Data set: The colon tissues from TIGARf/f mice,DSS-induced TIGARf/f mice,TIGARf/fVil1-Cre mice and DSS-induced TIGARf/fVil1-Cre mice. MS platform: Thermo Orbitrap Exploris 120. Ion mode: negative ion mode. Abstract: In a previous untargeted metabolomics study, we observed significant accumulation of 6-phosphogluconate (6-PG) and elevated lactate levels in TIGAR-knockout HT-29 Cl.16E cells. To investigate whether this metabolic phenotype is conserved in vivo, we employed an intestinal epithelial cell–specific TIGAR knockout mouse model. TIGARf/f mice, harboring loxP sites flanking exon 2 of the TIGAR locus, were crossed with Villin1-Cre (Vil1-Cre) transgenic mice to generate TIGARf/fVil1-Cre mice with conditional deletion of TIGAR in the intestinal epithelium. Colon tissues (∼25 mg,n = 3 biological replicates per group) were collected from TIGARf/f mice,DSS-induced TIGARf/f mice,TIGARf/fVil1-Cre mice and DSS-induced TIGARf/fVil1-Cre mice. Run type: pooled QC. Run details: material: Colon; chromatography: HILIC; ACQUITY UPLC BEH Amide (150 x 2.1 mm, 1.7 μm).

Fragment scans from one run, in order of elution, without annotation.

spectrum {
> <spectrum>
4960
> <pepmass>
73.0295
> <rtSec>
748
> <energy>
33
#mass;RelativeIntensity
71.8870;10
72.9931;74
73.0295;999
}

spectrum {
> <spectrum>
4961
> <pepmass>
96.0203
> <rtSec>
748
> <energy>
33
#mass;RelativeIntensity
77.9697;160
96.0205;999
}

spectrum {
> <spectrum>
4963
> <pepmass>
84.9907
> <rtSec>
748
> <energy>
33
#mass;RelativeIntensity
57.9935;51
82.9700;18
84.9908;999
}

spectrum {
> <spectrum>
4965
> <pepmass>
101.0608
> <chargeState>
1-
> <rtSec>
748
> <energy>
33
#mass;RelativeIntensity
74.0036;40
101.0607;999
}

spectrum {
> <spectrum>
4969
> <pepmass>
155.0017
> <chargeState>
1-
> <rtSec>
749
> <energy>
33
#mass;RelativeIntensity
59.0137;999
129.0917;870
}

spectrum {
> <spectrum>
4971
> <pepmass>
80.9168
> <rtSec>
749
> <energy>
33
#mass;RelativeIntensity
53.8281;18
76.0919;21
80.9169;999
}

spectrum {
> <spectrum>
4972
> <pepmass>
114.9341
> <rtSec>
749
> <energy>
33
#mass;RelativeIntensity
71.0138;53
82.1040;24
97.9314;147
100.9403;21
114.9342;999
}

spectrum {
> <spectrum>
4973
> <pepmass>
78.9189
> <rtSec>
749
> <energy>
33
#mass;RelativeIntensity
57.1112;20
64.0069;23
78.9188;999
}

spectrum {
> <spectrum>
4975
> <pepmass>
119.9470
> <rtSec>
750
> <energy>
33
#mass;RelativeIntensity
61.9884;999
66.0098;53
76.9701;62
77.9694;72
79.9574;39
93.0206;403
94.9807;35
95.9804;49
119.9470;202
}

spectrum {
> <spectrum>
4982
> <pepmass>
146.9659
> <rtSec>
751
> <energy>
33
#mass;RelativeIntensity
61.9883;999
146.9659;122
}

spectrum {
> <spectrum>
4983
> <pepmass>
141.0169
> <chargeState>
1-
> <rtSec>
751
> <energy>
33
#mass;RelativeIntensity
59.0139;999
141.0171;90
}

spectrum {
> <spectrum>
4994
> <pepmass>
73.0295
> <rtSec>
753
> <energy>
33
#mass;RelativeIntensity
72.9931;100
73.0295;999
}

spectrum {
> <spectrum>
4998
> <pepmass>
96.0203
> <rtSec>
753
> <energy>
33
#mass;RelativeIntensity
76.9699;14
77.9695;206
96.0203;999
}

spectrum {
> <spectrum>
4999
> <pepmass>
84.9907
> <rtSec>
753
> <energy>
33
#mass;RelativeIntensity
51.0670;22
57.9934;55
84.9907;999
}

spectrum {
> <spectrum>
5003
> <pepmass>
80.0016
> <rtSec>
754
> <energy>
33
#mass;RelativeIntensity
79.9575;33
80.0016;999
}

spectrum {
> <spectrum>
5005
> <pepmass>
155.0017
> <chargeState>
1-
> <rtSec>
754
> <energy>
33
#mass;RelativeIntensity
59.0138;874
68.9958;351
73.0295;999
93.8776;373
152.1627;354
}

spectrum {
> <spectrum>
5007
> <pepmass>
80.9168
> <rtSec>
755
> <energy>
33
#mass;RelativeIntensity
51.4305;15
74.2651;16
75.5268;15
80.9168;999
}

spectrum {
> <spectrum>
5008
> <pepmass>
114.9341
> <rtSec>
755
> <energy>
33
#mass;RelativeIntensity
57.9434;14
71.0138;61
73.0408;16
97.9311;166
114.9342;999
}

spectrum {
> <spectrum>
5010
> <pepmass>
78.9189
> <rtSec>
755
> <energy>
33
#mass;RelativeIntensity
62.6817;14
70.8566;15
78.9189;999
}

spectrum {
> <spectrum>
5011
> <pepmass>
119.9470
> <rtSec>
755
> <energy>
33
#mass;RelativeIntensity
61.9884;999
66.0097;134
76.9701;98
77.9695;109
79.9578;37
93.0206;825
119.9469;220
}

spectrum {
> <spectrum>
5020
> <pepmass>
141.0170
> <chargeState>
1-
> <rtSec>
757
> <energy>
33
#mass;RelativeIntensity
59.0139;999
141.0170;90
}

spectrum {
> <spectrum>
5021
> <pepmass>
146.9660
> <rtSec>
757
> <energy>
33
#mass;RelativeIntensity
61.9884;999
146.9660;122
}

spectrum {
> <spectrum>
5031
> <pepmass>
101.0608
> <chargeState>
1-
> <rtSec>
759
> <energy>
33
#mass;RelativeIntensity
59.9672;19
101.0608;999
}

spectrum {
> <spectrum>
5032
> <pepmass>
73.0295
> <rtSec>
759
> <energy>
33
#mass;RelativeIntensity
65.8906;5
73.0295;999
}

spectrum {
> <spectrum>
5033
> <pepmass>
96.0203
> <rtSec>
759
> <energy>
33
#mass;RelativeIntensity
69.0090;14
77.9695;169
94.0569;11
96.0203;999
}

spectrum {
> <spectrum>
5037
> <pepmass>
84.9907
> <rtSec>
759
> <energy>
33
#mass;RelativeIntensity
52.9000;20
57.9934;126
84.9908;999
}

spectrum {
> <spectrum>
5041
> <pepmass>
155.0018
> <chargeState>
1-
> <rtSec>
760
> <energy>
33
#mass;RelativeIntensity
52.9870;206
59.0138;841
73.0295;999
80.0764;234
}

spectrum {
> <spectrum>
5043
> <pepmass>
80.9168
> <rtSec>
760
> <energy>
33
#mass;RelativeIntensity
77.8445;14
80.9168;999
}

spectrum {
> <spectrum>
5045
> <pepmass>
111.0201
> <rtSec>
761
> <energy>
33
#mass;RelativeIntensity
61.9883;112
111.0202;999
}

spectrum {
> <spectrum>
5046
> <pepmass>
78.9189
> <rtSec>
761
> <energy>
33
#mass;RelativeIntensity
51.4547;11
62.0653;14
63.4833;12
69.9374;13
71.8689;13
78.9188;999
}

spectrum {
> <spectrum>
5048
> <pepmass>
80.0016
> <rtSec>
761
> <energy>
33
#mass;RelativeIntensity
55.7304;18
80.0015;999
}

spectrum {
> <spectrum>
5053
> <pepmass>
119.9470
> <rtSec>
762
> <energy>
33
#mass;RelativeIntensity
61.9884;999
66.0099;76
76.9699;98
77.9697;84
78.8807;21
79.9574;63
93.0207;523
94.9806;66
95.9804;72
119.9466;210
}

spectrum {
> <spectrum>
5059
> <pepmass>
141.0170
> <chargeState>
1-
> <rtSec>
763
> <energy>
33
#mass;RelativeIntensity
59.0139;999
141.0170;96
}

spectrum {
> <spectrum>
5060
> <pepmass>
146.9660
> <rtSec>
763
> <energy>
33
#mass;RelativeIntensity
61.9883;999
146.9659;117
}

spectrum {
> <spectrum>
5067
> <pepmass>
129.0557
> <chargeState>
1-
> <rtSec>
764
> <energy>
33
#mass;RelativeIntensity
85.0297;115
129.0558;999
}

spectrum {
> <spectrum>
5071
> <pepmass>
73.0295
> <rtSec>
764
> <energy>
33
#mass;RelativeIntensity
72.9932;42
73.0295;999
}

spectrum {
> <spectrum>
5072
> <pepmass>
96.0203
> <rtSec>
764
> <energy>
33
#mass;RelativeIntensity
77.9695;160
96.0203;999
}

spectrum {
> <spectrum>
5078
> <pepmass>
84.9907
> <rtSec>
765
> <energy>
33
#mass;RelativeIntensity
57.9934;75
84.9907;999
}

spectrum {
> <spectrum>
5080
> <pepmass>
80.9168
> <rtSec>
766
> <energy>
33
#mass;RelativeIntensity
57.7280;11
63.8455;10
80.9168;999
}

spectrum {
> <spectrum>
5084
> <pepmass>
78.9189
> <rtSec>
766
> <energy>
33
#mass;RelativeIntensity
59.6414;12
61.4379;11
71.6355;11
78.9188;999
}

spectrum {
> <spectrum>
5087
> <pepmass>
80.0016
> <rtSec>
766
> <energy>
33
#mass;RelativeIntensity
71.4786;21
80.0015;999
}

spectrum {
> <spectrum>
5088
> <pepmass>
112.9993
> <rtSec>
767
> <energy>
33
#mass;RelativeIntensity
68.9958;999
112.9991;149
}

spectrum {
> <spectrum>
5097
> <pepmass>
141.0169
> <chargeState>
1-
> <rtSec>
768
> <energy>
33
#mass;RelativeIntensity
59.0139;999
141.0171;92
}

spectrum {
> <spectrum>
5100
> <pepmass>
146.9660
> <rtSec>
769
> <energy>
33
#mass;RelativeIntensity
61.9883;999
146.9659;111
}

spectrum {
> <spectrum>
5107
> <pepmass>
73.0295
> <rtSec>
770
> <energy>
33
#mass;RelativeIntensity
72.9933;29
73.0295;999
}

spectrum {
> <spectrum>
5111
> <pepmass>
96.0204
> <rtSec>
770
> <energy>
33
#mass;RelativeIntensity
77.9696;305
96.0206;999
}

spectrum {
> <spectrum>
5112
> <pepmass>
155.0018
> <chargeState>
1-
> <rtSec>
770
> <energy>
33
#mass;RelativeIntensity
59.0139;598
73.0296;999
}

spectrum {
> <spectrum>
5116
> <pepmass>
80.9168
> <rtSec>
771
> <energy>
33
#mass;RelativeIntensity
52.7522;11
56.7341;13
65.8602;14
66.2951;11
80.9168;999
}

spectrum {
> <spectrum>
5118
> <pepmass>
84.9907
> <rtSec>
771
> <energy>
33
#mass;RelativeIntensity
57.9934;85
84.9907;999
}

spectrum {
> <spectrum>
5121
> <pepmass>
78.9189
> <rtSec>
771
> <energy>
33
#mass;RelativeIntensity
72.3561;12
76.9322;12
78.9188;999
}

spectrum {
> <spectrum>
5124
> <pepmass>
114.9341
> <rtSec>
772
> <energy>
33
#mass;RelativeIntensity
71.0141;32
71.0501;26
97.9315;144
114.9341;999
}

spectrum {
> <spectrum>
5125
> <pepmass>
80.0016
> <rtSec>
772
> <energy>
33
#mass;RelativeIntensity
79.9575;47
80.0016;999
}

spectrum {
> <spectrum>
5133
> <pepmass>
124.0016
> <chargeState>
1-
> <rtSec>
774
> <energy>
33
#mass;RelativeIntensity
59.0139;293
124.0032;999
}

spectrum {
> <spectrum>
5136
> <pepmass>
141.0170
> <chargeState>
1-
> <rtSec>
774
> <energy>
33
#mass;RelativeIntensity
59.0138;999
141.0170;83
}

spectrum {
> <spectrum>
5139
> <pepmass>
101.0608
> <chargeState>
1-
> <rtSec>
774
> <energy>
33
#mass;RelativeIntensity
59.0140;17
101.0608;999
}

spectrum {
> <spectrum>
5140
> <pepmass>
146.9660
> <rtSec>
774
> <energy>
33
#mass;RelativeIntensity
61.9883;999
119.0238;21
146.9659;114
}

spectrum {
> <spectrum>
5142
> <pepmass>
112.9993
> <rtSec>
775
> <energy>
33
#mass;RelativeIntensity
68.9958;999
112.9993;146
}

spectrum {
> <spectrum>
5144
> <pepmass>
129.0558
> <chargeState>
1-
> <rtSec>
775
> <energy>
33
#mass;RelativeIntensity
85.0293;85
129.0557;999
}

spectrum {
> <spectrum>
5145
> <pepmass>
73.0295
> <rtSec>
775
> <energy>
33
#mass;RelativeIntensity
72.9933;20
73.0295;999
}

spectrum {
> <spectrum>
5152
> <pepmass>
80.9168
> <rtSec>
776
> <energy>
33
#mass;RelativeIntensity
75.3549;12
80.9168;999
}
